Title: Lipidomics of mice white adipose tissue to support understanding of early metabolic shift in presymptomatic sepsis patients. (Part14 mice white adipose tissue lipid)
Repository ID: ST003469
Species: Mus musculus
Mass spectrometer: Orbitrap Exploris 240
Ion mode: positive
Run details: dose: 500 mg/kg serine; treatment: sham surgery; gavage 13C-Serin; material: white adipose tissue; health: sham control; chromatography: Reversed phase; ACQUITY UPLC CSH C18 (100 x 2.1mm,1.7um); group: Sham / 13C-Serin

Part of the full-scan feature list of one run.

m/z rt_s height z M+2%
751.376 143 7.3e5 1 -
319.194 143 7.0e5 1 -
530.191 143 6.8e5 - -
232.928 143 6.4e5 - -
255.944 143 5.4e5 - -
451.185 143 5.4e5 1 -
959.689 143 4.8e5 1 31
701.360 143 4.5e5 - -
353.266 143 4.5e5 - -
467.163 143 4.4e5 - -
415.237 143 4.2e5 - -
300.145 143 4.2e5 - -
693.426 143 3.9e5 - -
1218.844 143 3.7e5 1 -
517.140 143 3.7e5 1 -
597.116 144 2.8e6 1 36
394.217 144 1.6e6 1 -
579.106 144 1.4e6 1 39
683.387 144 1.4e6 1 19
984.609 144 1.1e6 1 26
764.426 144 1.0e6 1 -
466.425 144 6.5e5 1 -
337.167 144 6.0e5 1 38
667.410 144 6.0e5 1 -
758.409 144 5.9e5 1 -
699.360 144 5.5e5 - -
431.068 144 4.4e5 1 29
405.155 144 4.3e5 1 31
1000.583 144 4.2e5 1 44
236.168 144 4.1e5 - -
717.546 144 4.1e5 1 -
379.282 144 3.9e5 - -
467.205 144 3.8e5 - -
969.731 145 7.8e5 1 21
655.104 145 6.0e5 - -
750.108 145 4.8e5 1 56
656.104 145 4.4e5 - -
712.070 145 3.7e5 1 28
408.308 145 2.4e6 1 -
424.282 145 2.2e6 1 -
250.178 145 1.3e6 - -
221.175 145 8.1e5 - -
266.173 145 6.1e5 - -
433.083 145 5.9e5 - -
711.070 145 4.9e5 - -
362.303 145 3.7e5 - -
228.196 146 2.0e6 1 -
299.062 146 1.9e6 - -
297.082 146 1.9e6 - -
357.049 146 1.5e6 1 15
718.172 146 1.5e6 1 50
746.203 146 8.0e5 1 61
244.191 146 7.5e5 1 -
531.366 146 7.2e5 1 -
526.410 146 6.4e5 1 25
489.146 146 6.1e5 1 25
359.028 146 5.3e5 1 -
241.074 146 5.0e5 - -
225.043 146 4.9e5 - -
732.188 146 4.5e5 - -
226.180 146 4.3e5 - -
298.082 146 3.9e5 - -
211.169 146 3.9e5 - -
300.061 146 3.8e5 - -
582.207 147 5.0e6 1 35
596.223 147 1.9e6 1 37
431.384 147 1.6e6 1 -
459.416 147 1.5e6 1 -
445.400 147 7.8e5 1 -
610.239 147 4.3e5 - -
733.189 147 3.6e5 1 45
559.131 147 1.0e6 - -
575.105 147 9.3e5 1 42
560.132 147 5.9e5 1 20
484.436 148 7.6e5 1 -
382.368 148 4.2e5 1 -
704.193 150 1.7e6 - -
614.143 153 3.0e6 1 39
597.116 153 2.2e6 1 39
642.174 153 5.1e5 1 42
469.081 156 3.9e6 1 25
429.089 156 3.3e6 1 24
547.402 156 2.2e6 1 7
485.055 156 1.2e6 1 31
474.313 156 1.1e6 1 -
519.371 156 5.1e5 1 -
431.068 156 4.9e5 1 22
447.099 157 5.0e6 1 23
464.126 157 2.5e6 1 24
340.394 158 1.2e6 1 -
410.399 159 4.9e6 1 4
519.139 159 2.4e6 1 32
705.193 159 7.7e5 - -
461.115 159 4.0e5 1 16
706.192 160 5.9e5 1 20
690.141 161 1.4e6 1 48
328.321 161 6.4e5 1 -
454.426 165 5.9e5 1 -
614.179 165 4.7e5 1 39
519.139 168 2.1e6 1 30
582.208 168 1.7e6 1 31
575.106 168 5.3e5 1 37
415.342 168 4.9e5 1 -
455.334 168 4.6e5 1 -
559.132 169 5.8e5 1 34
614.143 171 1.1e6 - -
704.192 171 7.4e5 - -
688.162 172 7.0e5 - -
764.159 172 5.4e5 1 47
642.210 175 5.6e6 1 46
248.059 175 3.7e6 - -
449.115 175 2.8e6 - -
207.032 176 6.0e6 - -
684.258 176 5.9e6 1 -
268.978 176 4.3e6 - -
430.089 176 4.2e6 - -
227.449 176 3.7e6 - -
655.207 176 3.6e6 - -
375.095 176 3.4e6 - -
630.249 176 4.1e6 - -
227.022 176 3.7e6 - -
577.126 176 3.6e6 - -
315.093 176 3.4e6 - -
281.052 176 2.8e6 - -
653.122 177 2.6e6 - -
630.138 178 3.9e6 - -
673.241 179 3.1e6 - -
661.223 179 1.5e6 - -
312.363 181 3.6e6 1 -
764.159 181 2.1e6 1 56
746.596 181 1.9e6 - -
681.495 181 7.9e5 - -
642.174 181 7.3e5 - -
763.566 181 2.3e6 - -
579.106 181 1.9e6 1 31
443.268 181 1.5e6 - -
515.329 181 5.0e5 - -
214.918 182 1.3e6 - -
232.928 182 7.6e5 - -
598.117 182 7.1e5 - -
716.430 182 4.9e5 - -
469.232 182 3.7e5 - -
704.191 183 1.3e6 1 -
255.944 183 8.0e5 - -
618.140 183 7.9e5 - -
411.243 183 6.3e5 - -
210.110 183 6.2e5 - -
282.905 183 5.0e5 - -
659.482 183 6.1e5 2 -
760.257 183 5.4e5 - -
450.431 183 4.7e5 - -
385.117 183 4.3e5 - -
841.158 183 3.7e5 - -
840.158 183 3.6e5 - -
854.210 184 3.9e5 1 85
637.468 185 1.1e6 2 -
688.162 185 4.1e6 1 40
671.135 185 2.5e6 1 51
778.211 185 1.0e6 1 57
744.224 185 6.0e5 - -
835.274 185 4.5e5 - -
834.277 185 4.1e5 - -
582.207 186 1.1e6 1 -
559.131 186 5.1e5 - -
792.190 186 4.2e5 - -
798.699 187 9.5e5 1 -
615.456 187 8.4e5 2 -
770.667 187 8.2e5 1 -
730.123 187 6.0e5 - -
820.221 187 4.5e5 - -
654.125 187 4.4e5 - -
764.159 187 3.6e6 1 57
729.121 187 7.1e5 - -
502.410 187 6.0e5 1 -
571.397 187 4.4e5 - -
453.254 187 4.2e5 1 -
507.366 188 9.5e5 1 -
284.295 188 5.1e5 - -
785.549 188 4.5e5 1 -
750.602 188 4.4e5 - -
736.598 189 6.0e6 2 -
791.548 189 3.6e6 1 38
741.641 189 3.0e6 - -
770.536 189 2.9e6 1 18
818.566 189 2.7e6 1 -
769.575 189 2.5e6 1 -
741.093 189 2.2e6 - -
397.272 189 2.0e6 1 -
785.599 189 1.1e6 1 31
853.539 189 9.4e5 1 -
763.053 189 8.3e5 1 -
768.578 189 6.7e5 - -
760.647 189 6.1e5 - -
460.259 189 6.1e5 - -
740.092 189 6.0e5 - -
370.368 189 5.8e5 1 -
549.454 189 5.5e5 - -
376.342 189 4.9e5 - -
854.488 189 4.5e5 1 -
745.490 189 4.2e5 1 -
1149.856 189 4.1e5 - -
443.268 189 5.4e6 1 -
763.566 189 4.5e6 1 16
359.316 189 3.3e6 1 -
341.305 189 3.0e6 1 -
1121.866 189 2.1e6 1 21
741.585 189 1.5e6 1 11
840.159 189 1.1e6 1 59
1037.827 189 9.8e5 1 22
762.569 189 9.1e5 - -
983.708 189 5.5e5 2 -
1120.869 189 5.2e5 - -
805.564 189 5.2e5 1 -
746.595 190 4.0e6 - -
694.483 190 8.8e5 1 21
427.290 190 7.0e5 1 -
593.443 190 6.0e5 2 -
679.519 190 3.9e5 1 -
690.140 191 6.4e6 1 49
371.240 191 9.5e5 1 -
718.501 191 4.0e5 1 -
373.081 191 9.9e5 1 24
706.170 191 9.8e5 1 37
528.427 191 9.6e5 1 -
357.049 191 8.5e5 1 26
571.429 191 8.0e5 2 -
511.256 191 7.4e5 1 -
336.326 191 6.9e5 - -
566.441 191 5.8e5 - -
695.097 191 5.0e5 1 69
396.232 191 4.9e5 - -
597.115 192 2.6e6 1 39
579.105 192 1.3e6 - -
533.381 192 9.7e5 1 -
798.700 192 6.4e5 - -
581.106 192 6.2e5 - -
746.203 192 4.1e5 - -
433.066 192 3.9e5 - -
642.174 193 1.9e6 1 39
656.191 193 9.1e5 1 -
580.105 193 9.3e5 - -
449.115 194 6.3e6 1 -
635.129 194 3.3e6 1 41
564.251 194 2.3e6 - -
359.029 194 1.9e6 1 12
565.252 194 1.5e6 1 -
543.133 194 1.0e6 - -
281.053 194 7.9e5 - -
482.405 194 5.4e5 - -
536.220 194 5.2e5 - -
527.160 194 4.4e5 - -
241.100 194 3.8e5 - -
227.451 194 3.8e5 - -
658.202 194 4.8e6 1 42
686.235 194 3.0e6 1 35
672.218 194 2.8e6 1 54
523.096 194 2.1e6 1 -
651.102 194 2.0e6 1 42
549.416 194 7.7e5 - -
203.081 194 7.2e5 - -
341.019 194 5.2e5 - -
462.147 194 4.9e5 - -
468.388 194 4.0e5 - -
595.134 195 1.8e6 - -
391.284 195 1.5e6 - -
596.136 195 1.3e6 - -
388.394 195 1.1e6 1 -
464.374 195 1.1e6 - -
413.267 195 7.1e5 - -
537.149 196 2.5e6 1 34
559.131 196 2.0e6 1 34
575.105 196 1.9e6 1 39
596.223 196 1.6e6 1 38
527.402 196 7.4e5 - -
621.101 196 6.8e5 - -
536.165 196 5.2e5 - -
580.194 196 5.0e5 - -
489.055 196 4.6e5 - -
582.208 196 2.5e6 1 38
415.037 196 2.4e6 1 25
834.274 196 6.7e5 1 57
438.379 196 4.1e5 - -
656.226 197 6.3e6 1 41
524.130 197 5.6e6 1 31
778.212 197 5.3e6 1 65
507.103 197 3.9e6 1 26
431.068 197 2.1e6 1 21
299.062 197 1.4e6 - -
505.085 197 8.0e5 - -
642.210 197 7.2e5 1 38
506.084 197 5.3e5 - -
552.162 197 3.9e5 - -
568.192 198 5.5e6 1 38
631.195 198 5.2e6 1 11
633.150 198 1.9e6 1 34
684.258 198 1.7e6 1 -
649.124 198 1.6e6 - -
650.124 198 1.1e6 1 21
672.244 198 9.6e5 1 -
653.125 198 6.7e5 1 45
241.074 198 6.0e5 - -
689.162 198 1.3e6 - -
764.159 198 1.3e6 1 56
690.161 198 1.0e6 1 -
671.135 198 4.2e5 - -
505.390 198 4.1e5 2 -
371.316 200 6.3e6 1 4
393.298 200 1.8e6 1 -
444.405 200 1.1e6 1 -
259.190 200 9.8e5 1 -
416.373 200 6.2e5 1 -
430.389 200 5.1e5 - -
409.272 200 4.9e5 1 -
593.158 200 6.0e6 1 42
840.158 200 2.3e6 1 66
896.220 200 1.3e6 1 73
690.137 201 1.6e6 1 48
778.212 204 3.2e6 1 56
613.145 204 9.3e5 - -
524.130 204 7.8e5 1 -
340.285 205 5.4e5 2 -
281.051 206 1.2e6 1 19
506.209 206 1.1e6 1 -
299.078 206 1.1e6 1 -
499.107 206 1.0e6 1 39
221.084 206 9.6e5 - -
679.562 206 4.2e5 - -
355.070 206 6.0e6 1 17
299.062 206 4.5e6 - -
649.124 206 2.6e6 1 -
461.151 206 2.2e6 1 24
298.082 206 1.9e6 - -
300.061 206 1.0e6 - -
239.095 206 9.7e5 - -
301.058 206 6.1e5 - -
375.095 206 6.1e5 - -
642.210 206 4.2e5 1 -
611.168 207 4.2e6 - -
670.242 207 4.0e6 1 -
429.089 207 3.3e6 1 22
684.258 207 2.7e6 1 -
613.170 207 2.0e6 1 -
447.099 207 1.9e6 1 25
415.037 207 8.9e5 1 21
702.213 207 3.9e5 - -
566.176 207 3.7e5 - -
651.102 208 6.1e6 1 52
672.219 208 5.3e6 1 50
686.234 208 3.0e6 1 50
612.168 208 3.0e6 - -
523.096 208 2.9e6 - -
503.107 208 2.2e6 1 33
524.095 208 1.7e6 1 18
563.074 208 1.3e6 - -
579.105 208 1.3e6 - -
580.106 208 9.5e5 1 12
475.003 208 7.9e5 1 30
564.075 208 7.9e5 1 34
644.189 208 6.0e5 1 38
697.100 208 5.5e5 1 57
640.231 208 1.3e6 1 -
203.086 208 6.5e5 - -
688.161 209 1.1e6 1 44
671.135 210 6.6e5 1 43
716.193 210 4.7e5 1 -
653.127 211 5.3e5 - -
512.467 211 4.3e5 1 -
806.243 211 4.0e5 1 60
654.128 211 3.8e5 1 -
690.140 212 3.7e6 1 46
718.170 212 7.0e5 1 52
746.203 212 6.4e5 1 56
732.186 212 3.8e5 1 48
896.220 212 4.1e5 - -
546.407 213 2.2e6 1 -
473.318 213 1.1e6 1 -
360.363 213 5.8e5 - -
701.527 213 5.0e5 - -
842.158 213 4.1e5 1 -
518.374 213 3.7e5 - -
300.061 214 2.3e6 - -
564.160 214 1.1e6 1 -
298.082 214 1.0e6 - -
224.063 214 8.0e5 - -
539.103 214 7.1e5 - -
227.022 214 5.3e5 - -
522.079 214 5.3e5 - -
580.192 215 6.0e6 1 32
223.064 215 5.7e6 - -
297.082 215 4.1e6 - -
202.078 215 4.1e6 1 -
503.107 215 3.9e6 1 21
559.074 215 3.4e6 1 41
281.052 215 2.2e6 - -
225.043 215 2.0e6 - -
301.058 215 1.5e6 1 -
203.086 215 9.5e5 - -
505.086 215 9.4e5 1 -
543.101 215 8.5e5 1 44
595.156 215 7.0e5 - -
